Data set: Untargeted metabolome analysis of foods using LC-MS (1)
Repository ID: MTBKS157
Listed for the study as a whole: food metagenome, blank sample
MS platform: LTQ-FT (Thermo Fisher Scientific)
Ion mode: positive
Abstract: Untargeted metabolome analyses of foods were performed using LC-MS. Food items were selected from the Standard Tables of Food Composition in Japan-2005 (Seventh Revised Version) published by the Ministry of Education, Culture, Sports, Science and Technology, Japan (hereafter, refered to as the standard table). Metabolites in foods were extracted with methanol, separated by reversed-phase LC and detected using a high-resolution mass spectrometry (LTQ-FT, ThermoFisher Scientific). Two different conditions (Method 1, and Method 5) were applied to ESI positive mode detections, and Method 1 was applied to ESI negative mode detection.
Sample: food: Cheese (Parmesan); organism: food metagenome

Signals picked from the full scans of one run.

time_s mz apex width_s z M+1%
2932 894.237 3.0e6 14 2 77
2933 768.416 7.2e6 13 1 4
2933 767.916 4.3e6 13 1 55
2933 1023.553 1.8e6 11 3 143
2933 898.808 1.6e6 13 3 139
2935 1083.886 1.5e6 14 - -
2937 1354.358 1.6e6 18 - -
2938 1354.483 1.8e6 18 - -
2942 846.942 2.6e6 13 2 90
2953 1154.817 3.8e6 16 - -
2953 1155.217 3.6e6 18 - -
2953 1283.353 1.9e6 18 - -
2955 1155.018 4.1e6 18 - -
2955 1155.418 1.8e6 15 - -
2955 1050.107 1.6e6 16 - -
2956 1283.019 2.0e6 16 1 16
2956 1443.146 1.7e6 20 2 184
2956 1050.016 1.5e6 15 - -
2958 1155.118 4.0e6 18 - -
2958 1154.717 2.5e6 16 1 12
2958 1155.318 2.3e6 18 - -
2958 1050.198 1.7e6 15 - -
2959 1154.917 4.5e6 16 - -
2959 1443.394 3.0e6 23 1 12
2961 1443.271 2.3e6 23 2 100
2961 1050.289 1.7e6 15 1 10
2963 1333.286 3.3e6 13 1 12
2963 1333.487 2.7e6 15 1 10
2963 1333.686 2.1e6 13 - -
2964 1333.085 3.0e6 16 1 25
2964 1332.885 2.2e6 15 1 62
2964 1443.893 1.6e6 23 - -
2975 897.968 2.1e6 14 2 96
2982 1043.584 1.6e6 19 2 129
2983 891.480 2.1e6 14 2 94
2987 894.987 2.5e6 14 2 103
2997 1054.121 3.3e6 15 2 133
3004 1022.575 4.9e6 12 3 212
3004 967.027 3.5e6 17 1 12
3004 767.683 1.6e6 9 - -
3006 966.776 3.0e6 17 2 95
3006 967.528 1.7e6 19 - -
3006 767.433 1.5e6 14 2 65
3009 1288.367 1.8e6 14 3 207
3011 1241.026 1.1e7 19 3 253
3011 1240.938 1.6e6 14 3 333
3013 931.515 4.2e7 17 1 7
3013 931.265 3.8e7 17 2 85
3013 932.018 1.7e7 17 1 2
3013 931.017 1.5e7 17 - -
3013 1240.991 3.8e6 21 - -
3013 745.418 1.6e6 14 - -
3013 745.217 1.5e6 14 1 12
3016 1049.830 1.6e6 16 1 17
3021 658.045 1.5e6 19 3 103
3023 986.565 3.1e6 19 2 111
3028 677.876 4.3e6 11 2 69
3031 688.710 2.0e6 12 3 122
3038 776.927 2.5e6 14 2 90
3040 1017.054 4.2e6 16 1 7
3040 1016.804 3.3e6 16 2 108
3040 1017.557 1.9e6 16 - -
3042 770.479 2.5e7 18 1 41
3042 385.744 2.1e6 18 2 37
3045 1099.857 2.5e6 16 1 14
3045 1099.607 1.9e6 16 2 116
3045 1100.359 1.6e6 16 - -
3056 968.585 1.8e6 16 1 49
3059 954.186 1.0e7 12 3 204
3059 716.143 1.7e6 14 2 51
3059 716.394 1.5e6 12 - -
3086 980.852 8.9e6 15 3 211
3092 914.506 2.2e6 16 3 157
3099 1052.548 2.6e6 15 1 55
3104 1127.655 3.4e6 12 2 154
3104 752.106 2.4e6 14 3 137
3107 791.445 4.0e6 14 2 95
3120 772.760 4.3e6 21 3 143
3126 1158.639 4.2e6 22 2 134
3137 1215.150 7.4e6 14 2 155
3138 810.434 8.1e6 14 3 147
3142 970.011 5.7e6 12 2 116
3145 848.469 1.5e6 14 2 100
3154 850.992 3.9e6 15 2 101
3160 1101.617 7.0e6 24 2 141
3162 734.746 5.7e6 22 3 129
3162 1110.135 1.6e6 24 2 126
3202 809.486 3.3e6 24 2 92
3204 932.196 1.6e7 19 3 210
3204 938.210 2.1e6 19 3 86
3206 1397.801 4.5e6 13 2 192
3227 957.022 1.7e6 20 1 10
3252 1007.049 2.7e6 17 1 11
3252 1006.800 1.9e6 19 2 115
3252 1007.551 1.5e6 17 - -
3279 970.539 3.8e6 13 3 201
3291 1199.614 4.6e6 13 1 72
3291 600.311 1.8e6 13 2 64
3305 892.480 8.1e6 18 3 195
3305 1338.224 6.4e6 17 2 187
3346 832.442 1.8e6 14 2 95
3674 280.154 2.2e6 21 1 12
3795 314.138 1.5e6 22 1 14
4388 253.085 5.8e6 25 1 12
5297 480.307 2.7e6 31 1 19
5573 854.581 1.5e6 32 1 44
5595 810.556 2.2e6 32 1 42
5613 766.530 2.1e6 39 1 38
5634 722.504 2.3e6 34 1 36
5655 678.477 1.8e6 33 1 31
5726 283.263 1.6e6 29 1 14
